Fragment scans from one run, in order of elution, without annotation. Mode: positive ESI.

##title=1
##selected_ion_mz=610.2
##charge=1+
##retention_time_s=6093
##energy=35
m/e	RelativeIntensity
221.0	7
222.1	3
251.0	2
267.0	24
268.1	11
281.0	11
282.1	6
284.9	3
355.1	100
356.1	78
371.0	7
372.0	4
577.9	3
592.5	3
593.5	3
//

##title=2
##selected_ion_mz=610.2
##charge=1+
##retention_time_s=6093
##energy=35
m/e	RelativeIntensity
221.2	8
222.1	3
267.0	21
268.0	13
269.0	14
281.0	10
282.0	6
283.1	6
287.0	2
355.1	80
356.0	77
357.0	100
370.9	3
372.1	5
373.0	7
417.1	3
593.3	3
594.4	4
//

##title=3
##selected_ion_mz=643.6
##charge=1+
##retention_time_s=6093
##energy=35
m/e	RelativeIntensity
335.5	71
336.3	10
347.5	11
371.5	9
421.2	10
441.6	10
453.3	10
459.2	19
483.2	12
509.0	16
537.3	10
580.5	15
587.2	12
589.3	10
597.0	11
599.5	14
607.5	17
625.4	100
//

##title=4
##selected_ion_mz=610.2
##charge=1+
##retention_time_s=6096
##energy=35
m/e	RelativeIntensity
221.0	8
222.1	4
267.0	24
268.1	12
269.0	15
281.0	10
282.1	8
283.1	8
284.9	4
355.0	85
356.0	85
357.0	100
370.9	5
371.9	7
372.9	4
579.0	6
593.5	4
594.6	3
//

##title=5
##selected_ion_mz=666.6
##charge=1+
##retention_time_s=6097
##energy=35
m/e	RelativeIntensity
311.3	22
312.2	14
361.3	10
365.5	8
389.4	17
417.5	24
433.0	8
508.6	11
554.4	16
563.4	9
583.2	10
593.4	18
621.5	12
625.5	9
631.5	15
639.7	9
649.5	100
650.6	9
//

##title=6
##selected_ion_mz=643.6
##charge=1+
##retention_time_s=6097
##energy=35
m/e	RelativeIntensity
195.0	8
267.1	7
287.0	8
335.4	49
336.3	9
370.8	7
439.0	8
457.2	8
501.6	9
513.6	7
555.2	9
563.3	7
569.4	14
580.1	11
585.8	12
599.5	8
625.4	100
626.4	15
//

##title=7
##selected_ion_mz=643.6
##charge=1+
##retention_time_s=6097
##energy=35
m/e	RelativeIntensity
280.4	13
296.7	20
308.4	13
309.4	22
327.2	44
336.6	13
372.1	16
418.1	27
521.2	14
581.4	36
584.4	26
598.0	26
599.3	24
609.2	22
613.9	13
625.8	25
626.8	100
627.6	33
//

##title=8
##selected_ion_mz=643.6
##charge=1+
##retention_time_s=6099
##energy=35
m/e	RelativeIntensity
224.7	15
237.1	14
321.2	14
335.3	84
336.5	15
372.0	14
451.5	15
504.4	16
555.3	16
569.4	15
576.4	22
580.0	20
597.5	29
601.4	14
607.2	15
624.7	32
625.6	100
626.5	24
//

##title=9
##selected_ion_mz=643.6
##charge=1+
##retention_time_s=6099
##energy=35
m/e	RelativeIntensity
245.1	13
309.4	18
327.1	34
334.3	18
335.2	14
336.3	19
347.3	14
354.6	18
375.5	15
394.3	18
519.5	16
571.4	13
581.3	25
598.6	14
608.6	14
609.2	33
626.3	100
627.2	64
//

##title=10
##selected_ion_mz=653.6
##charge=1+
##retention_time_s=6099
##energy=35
m/e	RelativeIntensity
201.0	23
215.1	11
229.1	10
265.3	12
341.2	8
355.2	16
369.4	25
371.3	10
373.3	14
383.3	85
389.2	12
401.1	29
406.9	17
439.4	9
485.4	10
599.6	15
634.9	55
635.6	100
//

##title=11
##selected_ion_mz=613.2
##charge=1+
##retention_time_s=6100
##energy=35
m/e	RelativeIntensity
221.1	5
222.1	6
267.0	12
268.0	17
269.1	17
270.0	10
281.1	6
282.1	8
283.1	6
286.9	4
355.1	36
356.0	61
357.0	100
358.1	91
373.9	4
567.3	4
594.6	8
595.5	9
//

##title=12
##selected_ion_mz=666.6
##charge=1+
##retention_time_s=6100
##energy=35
m/e	RelativeIntensity
283.4	13
311.4	24
390.4	17
406.7	16
407.9	11
416.3	8
454.9	12
535.2	13
571.4	9
587.4	15
601.1	10
619.3	9
622.5	16
623.4	11
624.4	9
632.9	15
650.4	100
651.0	24
//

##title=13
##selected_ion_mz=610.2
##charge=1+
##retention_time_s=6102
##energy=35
m/e	RelativeIntensity
221.1	5
267.0	19
281.1	10
284.9	3
355.1	100
371.0	5
415.1	2
576.9	2
//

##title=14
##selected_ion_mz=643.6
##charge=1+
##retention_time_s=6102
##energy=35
m/e	RelativeIntensity
309.2	48
337.3	17
376.8	14
403.4	12
420.4	12
459.4	15
509.5	19
523.2	13
531.3	13
556.5	28
559.6	12
567.5	14
581.2	15
595.2	14
599.3	29
609.5	13
626.5	100
627.5	23
//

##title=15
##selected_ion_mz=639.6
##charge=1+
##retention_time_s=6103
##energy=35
m/e	RelativeIntensity
205.0	4
249.2	6
261.1	4
283.4	3
345.1	3
369.2	10
371.2	19
386.7	3
387.3	7
388.7	10
389.3	32
406.9	23
429.5	4
493.3	3
579.3	4
611.5	25
620.7	24
621.4	100
//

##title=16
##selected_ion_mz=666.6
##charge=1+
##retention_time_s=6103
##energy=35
m/e	RelativeIntensity
283.3	19
310.4	9
311.4	8
312.4	8
347.2	12
389.3	10
397.5	13
407.1	15
470.7	8
552.5	10
605.4	14
623.0	42
632.5	25
633.5	11
637.5	17
649.8	44
650.6	100
651.7	11
//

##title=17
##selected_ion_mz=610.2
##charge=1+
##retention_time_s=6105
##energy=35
m/e	RelativeIntensity
221.1	4
267.1	19
281.1	10
285.0	4
355.1	100
371.0	4
576.9	2
//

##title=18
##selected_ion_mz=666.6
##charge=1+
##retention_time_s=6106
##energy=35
m/e	RelativeIntensity
283.3	9
311.3	25
389.2	9
415.4	7
545.4	7
557.3	5
566.4	9
587.2	11
593.3	6
601.5	7
605.2	12
619.2	18
626.1	7
632.8	6
633.4	6
635.8	8
640.6	5
650.4	100
//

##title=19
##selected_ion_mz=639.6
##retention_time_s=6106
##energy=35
m/e	RelativeIntensity
203.1	4
249.4	4
341.1	3
369.1	12
371.3	17
373.3	5
387.3	4
389.1	38
405.9	3
406.9	19
408.6	3
493.1	3
595.6	3
603.2	5
611.6	23
620.6	15
621.4	100
622.3	4
//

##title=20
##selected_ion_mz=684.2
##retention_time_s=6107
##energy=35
m/e	RelativeIntensity
207.0	3
223.0	2
267.1	4
281.1	2
325.1	7
341.0	49
355.0	15
358.6	7
373.2	3
429.0	100
444.8	2
625.3	19
642.9	10
665.5	11
666.6	5
667.3	3
//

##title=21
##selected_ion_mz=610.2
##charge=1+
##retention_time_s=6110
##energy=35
m/e	RelativeIntensity
221.0	5
250.9	2
267.0	18
281.1	10
284.9	3
355.1	100
371.0	6
415.1	3
576.9	3
//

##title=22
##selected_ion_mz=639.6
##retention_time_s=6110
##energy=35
m/e	RelativeIntensity
189.2	6
249.3	9
333.3	5
361.3	6
369.2	16
371.3	26
387.0	6
389.2	95
406.1	7
406.9	38
467.3	6
563.2	13
565.5	7
595.8	6
603.8	5
611.5	41
620.9	48
621.6	100
//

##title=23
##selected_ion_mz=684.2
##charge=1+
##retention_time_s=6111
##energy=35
m/e	RelativeIntensity
221.0	3
251.0	3
267.0	6
281.0	3
325.1	5
341.1	46
355.1	21
358.7	4
373.4	3
391.2	2
429.1	100
445.1	2
624.8	3
625.6	16
642.9	11
665.4	9
666.6	4
//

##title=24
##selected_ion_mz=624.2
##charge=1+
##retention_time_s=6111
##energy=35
m/e	RelativeIntensity
266.9	11
347.2	9
355.0	54
371.2	17
483.4	14
511.5	9
520.4	9
536.1	9
546.4	10
549.5	9
561.0	13
562.2	12
567.2	15
579.2	9
587.5	15
592.4	18
605.4	100
606.4	29
//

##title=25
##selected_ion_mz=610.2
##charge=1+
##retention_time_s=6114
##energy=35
m/e	RelativeIntensity
221.1	6
222.1	2
267.0	21
268.0	9
281.0	9
282.1	4
285.0	3
355.1	100
356.0	56
370.9	6
372.0	4
577.8	3
593.4	3
//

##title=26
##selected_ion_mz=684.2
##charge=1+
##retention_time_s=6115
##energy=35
m/e	RelativeIntensity
221.0	3
251.0	2
267.0	4
281.1	3
325.1	8
341.0	55
355.0	17
358.6	7
373.3	3
429.0	100
445.0	4
625.0	4
625.6	14
642.6	5
643.3	4
665.6	10
666.9	3
//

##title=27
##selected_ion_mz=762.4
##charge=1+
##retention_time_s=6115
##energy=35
m/e	RelativeIntensity
478.6	3
497.1	6
579.0	3
597.0	3
743.6	2
745.0	100
//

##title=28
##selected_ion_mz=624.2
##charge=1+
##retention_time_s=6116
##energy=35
m/e	RelativeIntensity
267.0	20
327.4	14
355.1	57
371.1	21
377.3	13
477.1	15
511.2	12
549.3	23
560.3	26
561.3	18
565.3	17
567.2	47
577.4	22
578.6	14
591.3	19
604.4	13
605.4	100
606.4	47
//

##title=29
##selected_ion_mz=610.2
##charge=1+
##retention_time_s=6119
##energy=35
m/e	RelativeIntensity
221.0	6
222.1	2
267.0	18
268.0	9
281.0	12
282.0	4
284.9	3
355.1	100
356.0	55
370.9	5
372.0	3
576.9	2
578.0	2
593.7	2
//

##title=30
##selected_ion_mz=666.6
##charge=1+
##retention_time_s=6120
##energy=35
m/e	RelativeIntensity
311.2	16
312.4	13
319.2	12
345.8	18
377.5	15
381.1	15
389.4	20
415.2	13
501.5	14
579.5	17
586.3	15
593.3	43
604.3	16
611.2	29
621.3	25
632.0	15
649.2	100
649.9	45
//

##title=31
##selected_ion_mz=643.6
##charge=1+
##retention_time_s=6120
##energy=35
m/e	RelativeIntensity
294.8	16
335.3	33
336.4	12
377.2	10
393.5	13
406.4	11
555.3	12
561.8	12
567.4	15
569.4	13
580.2	14
587.3	14
597.5	11
607.7	10
611.4	12
624.2	15
625.5	100
643.4	19
//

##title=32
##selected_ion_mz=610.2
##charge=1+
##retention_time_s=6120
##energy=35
m/e	RelativeIntensity
221.1	7
250.9	3
267.0	23
268.0	12
269.1	15
281.0	11
282.1	9
283.1	8
285.0	3
355.0	72
356.1	77
357.1	100
370.9	3
372.0	5
372.9	5
578.9	4
593.6	4
594.6	6
//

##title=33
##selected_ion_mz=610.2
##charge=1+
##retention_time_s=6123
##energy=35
m/e	RelativeIntensity
221.0	8
222.1	2
267.0	24
268.0	10
281.1	12
282.1	6
284.9	4
355.1	100
356.0	75
370.9	5
371.9	4
416.0	2
577.2	3
578.0	3
592.6	3
593.6	3
//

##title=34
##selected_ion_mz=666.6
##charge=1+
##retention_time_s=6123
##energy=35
m/e	RelativeIntensity
311.3	35
337.3	22
359.1	20
371.2	22
389.2	15
406.5	22
407.3	24
417.5	15
519.3	22
579.3	16
593.3	24
603.7	18
618.5	28
621.6	16
631.2	15
632.1	26
649.5	100
650.3	18
//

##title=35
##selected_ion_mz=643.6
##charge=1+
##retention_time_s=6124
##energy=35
m/e	RelativeIntensity
335.4	61
336.3	52
341.3	17
367.3	16
391.2	13
495.2	16
502.3	14
555.1	13
569.3	24
585.0	12
598.5	14
599.2	19
607.4	18
608.4	28
611.4	13
625.4	100
626.4	32
643.7	15
//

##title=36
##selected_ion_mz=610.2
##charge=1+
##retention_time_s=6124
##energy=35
m/e	RelativeIntensity
221.1	8
267.0	24
268.0	13
269.0	17
281.1	13
282.1	9
283.2	6
285.0	4
355.0	75
356.0	77
357.1	100
371.0	4
372.0	5
372.9	4
417.0	3
491.1	3
578.8	5
594.7	5
//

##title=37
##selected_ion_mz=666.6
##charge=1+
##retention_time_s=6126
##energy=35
m/e	RelativeIntensity
233.1	16
311.3	50
324.4	84
325.3	23
351.2	13
435.3	16
477.5	18
585.5	16
603.1	38
607.3	13
609.6	27
610.6	24
620.1	13
621.6	17
624.7	15
634.5	13
648.1	100
649.0	43
//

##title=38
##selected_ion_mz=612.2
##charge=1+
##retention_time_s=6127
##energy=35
m/e	RelativeIntensity
221.0	8
222.0	3
223.1	4
267.0	28
268.1	12
269.0	14
281.1	11
282.1	9
283.0	8
355.0	89
356.1	86
357.1	100
370.9	5
372.1	4
372.9	5
578.6	3
593.5	3
594.6	6
//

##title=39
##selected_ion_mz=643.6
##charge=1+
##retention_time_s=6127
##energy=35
m/e	RelativeIntensity
308.6	12
335.4	83
336.5	16
375.4	20
388.5	12
401.2	10
455.4	12
469.3	16
475.3	10
482.1	10
555.4	35
580.1	12
585.5	15
597.6	11
607.6	26
624.9	30
625.5	100
626.4	38
//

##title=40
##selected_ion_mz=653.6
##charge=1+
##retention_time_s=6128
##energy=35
m/e	RelativeIntensity
201.0	19
215.1	14
219.1	12
285.0	9
351.2	9
355.2	14
369.2	14
371.4	10
373.2	10
383.3	100
389.3	23
401.1	36
406.8	13
549.7	8
590.3	8
617.3	9
634.7	27
635.5	70
//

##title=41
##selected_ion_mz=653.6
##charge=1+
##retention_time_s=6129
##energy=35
m/e	RelativeIntensity
189.0	9
201.1	23
215.0	14
218.9	10
229.1	9
265.2	11
355.3	21
369.4	11
371.2	13
373.3	15
383.3	100
389.3	24
401.2	46
406.8	12
593.0	14
621.4	15
634.8	28
635.6	92
//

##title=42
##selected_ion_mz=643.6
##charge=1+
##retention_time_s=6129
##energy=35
m/e	RelativeIntensity
240.4	27
309.4	37
327.2	28
335.2	61
352.8	22
371.0	25
373.1	21
412.1	32
413.1	20
459.0	30
545.0	33
581.0	20
600.9	21
608.7	29
614.8	25
625.7	20
626.5	74
627.3	100
//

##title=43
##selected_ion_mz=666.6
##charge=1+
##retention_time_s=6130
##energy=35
m/e	RelativeIntensity
311.3	20
335.5	11
391.7	9
466.2	9
469.3	10
483.1	9
545.5	9
559.5	15
569.4	9
587.3	10
605.3	24
619.5	12
623.2	18
632.8	15
636.9	18
650.0	18
650.7	100
651.7	10
//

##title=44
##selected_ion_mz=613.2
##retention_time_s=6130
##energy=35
m/e	RelativeIntensity
221.1	6
222.0	5
267.0	15
268.1	15
269.1	21
270.1	10
281.2	7
282.2	22
283.0	12
284.1	5
355.1	41
356.1	66
357.0	100
358.1	91
373.0	7
580.0	7
594.6	17
595.5	13
//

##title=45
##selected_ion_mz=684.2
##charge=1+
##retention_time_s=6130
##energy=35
m/e	RelativeIntensity
221.1	2
250.9	3
267.0	4
281.1	3
325.1	7
341.0	51
342.1	20
355.0	19
356.0	7
358.7	6
429.0	100
430.0	49
625.4	20
626.3	11
642.7	8
643.8	3
666.5	4
667.6	3
//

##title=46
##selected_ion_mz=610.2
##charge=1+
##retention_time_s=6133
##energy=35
m/e	RelativeIntensity
221.1	7
267.0	20
281.1	10
285.0	4
355.0	100
371.0	5
415.1	3
576.9	2
//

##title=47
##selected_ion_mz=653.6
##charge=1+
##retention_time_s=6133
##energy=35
m/e	RelativeIntensity
186.9	8
201.0	27
215.0	22
219.0	9
229.1	8
271.1	9
313.1	8
345.2	9
355.3	16
369.2	10
371.3	12
383.2	100
389.2	19
401.2	38
579.3	14
604.2	12
634.7	26
635.4	86
//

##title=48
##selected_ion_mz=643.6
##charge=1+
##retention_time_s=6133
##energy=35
m/e	RelativeIntensity
264.3	17
279.2	18
309.2	73
335.6	30
407.2	32
417.2	17
442.5	26
484.4	19
521.3	25
563.5	18
577.3	17
583.6	16
598.4	20
608.4	20
609.3	27
612.1	26
626.3	83
627.5	100
//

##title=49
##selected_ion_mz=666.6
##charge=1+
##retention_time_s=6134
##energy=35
m/e	RelativeIntensity
283.2	10
310.2	8
311.4	10
333.1	6
390.3	6
393.1	6
406.9	6
407.8	7
416.4	7
587.4	13
605.2	25
608.4	6
615.1	7
619.1	14
622.4	10
623.3	13
650.6	100
651.3	12
//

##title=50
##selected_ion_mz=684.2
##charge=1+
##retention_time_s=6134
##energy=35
m/e	RelativeIntensity
221.0	4
251.0	4
266.9	4
281.1	5
325.1	7
341.0	55
342.1	26
355.0	17
356.1	8
358.6	6
429.0	100
430.1	50
625.4	20
626.4	10
643.0	8
643.9	5
666.1	4
667.0	6
//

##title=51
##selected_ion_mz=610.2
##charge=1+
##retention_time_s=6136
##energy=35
m/e	RelativeIntensity
221.1	4
267.0	21
281.1	8
284.9	3
355.1	100
371.0	5
576.8	3
591.4	2
//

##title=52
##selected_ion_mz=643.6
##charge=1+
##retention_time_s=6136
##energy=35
m/e	RelativeIntensity
211.2	12
259.1	11
309.2	19
317.3	15
321.3	12
336.4	30
337.4	11
353.3	13
357.2	10
419.2	11
490.3	11
500.0	17
530.9	12
563.4	19
599.7	16
609.5	28
626.2	57
627.2	100
//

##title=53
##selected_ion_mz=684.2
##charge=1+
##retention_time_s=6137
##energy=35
m/e	RelativeIntensity
267.0	4
325.0	5
341.0	57
355.0	15
358.7	7
373.3	3
429.0	100
625.5	18
642.6	5
643.3	3
665.4	3
666.7	5
//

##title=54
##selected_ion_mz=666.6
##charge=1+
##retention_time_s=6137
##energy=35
m/e	RelativeIntensity
274.9	6
311.5	17
433.5	6
501.4	6
518.2	8
567.8	6
569.4	7
580.4	7
587.4	12
601.3	10
605.3	26
615.3	9
619.6	7
623.0	23
632.6	13
649.4	8
650.5	100
651.5	8
//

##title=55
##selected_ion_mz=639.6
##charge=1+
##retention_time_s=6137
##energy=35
m/e	RelativeIntensity
273.2	5
359.1	5
369.4	18
371.3	35
373.2	9
389.2	64
406.9	41
428.9	5
507.2	6
523.2	5
576.2	5
579.4	7
590.5	6
596.3	5
603.3	8
611.5	53
620.8	25
621.4	100
//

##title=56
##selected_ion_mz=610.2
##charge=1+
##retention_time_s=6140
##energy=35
m/e	RelativeIntensity
221.0	4
251.0	2
266.9	19
281.1	10
285.0	3
355.0	100
371.0	5
415.0	2
576.7	3
591.4	2
//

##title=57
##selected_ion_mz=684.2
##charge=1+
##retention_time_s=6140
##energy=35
m/e	RelativeIntensity
220.9	3
266.9	3
281.0	3
325.1	9
341.0	51
355.0	21
358.2	3
358.9	5
373.2	3
429.0	100
444.9	3
625.4	13
642.7	3
665.3	3
666.0	2
666.7	3
//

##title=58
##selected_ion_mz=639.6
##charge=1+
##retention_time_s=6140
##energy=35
m/e	RelativeIntensity
341.3	7
351.2	8
369.3	16
371.2	38
373.1	7
387.0	13
389.3	93
406.6	34
407.3	21
469.4	11
563.2	7
565.3	6
576.4	8
581.4	7
607.5	7
611.4	67
620.9	9
621.5	100
//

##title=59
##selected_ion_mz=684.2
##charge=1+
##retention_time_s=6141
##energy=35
m/e	RelativeIntensity
221.1	4
267.1	4
281.1	4
325.1	5
341.0	52
342.1	22
355.0	20
356.1	10
358.7	8
359.9	4
373.2	5
429.0	100
430.0	45
625.5	24
626.5	11
642.9	14
666.8	5
667.6	4
//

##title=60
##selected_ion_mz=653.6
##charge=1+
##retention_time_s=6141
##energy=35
m/e	RelativeIntensity
191.0	9
200.9	24
215.1	20
219.1	11
299.3	10
313.1	10
333.2	12
341.2	12
355.3	12
369.2	13
371.3	10
373.0	9
383.3	100
384.3	48
389.3	24
401.2	25
402.3	16
636.6	37
//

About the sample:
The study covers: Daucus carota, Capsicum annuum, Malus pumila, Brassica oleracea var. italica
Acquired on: LTQ-FT (Thermo Fisher Scientific)
Sample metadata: tissue: root; isolate: KDRI2022_SE62_KP003; organism: Daucus carota
Study: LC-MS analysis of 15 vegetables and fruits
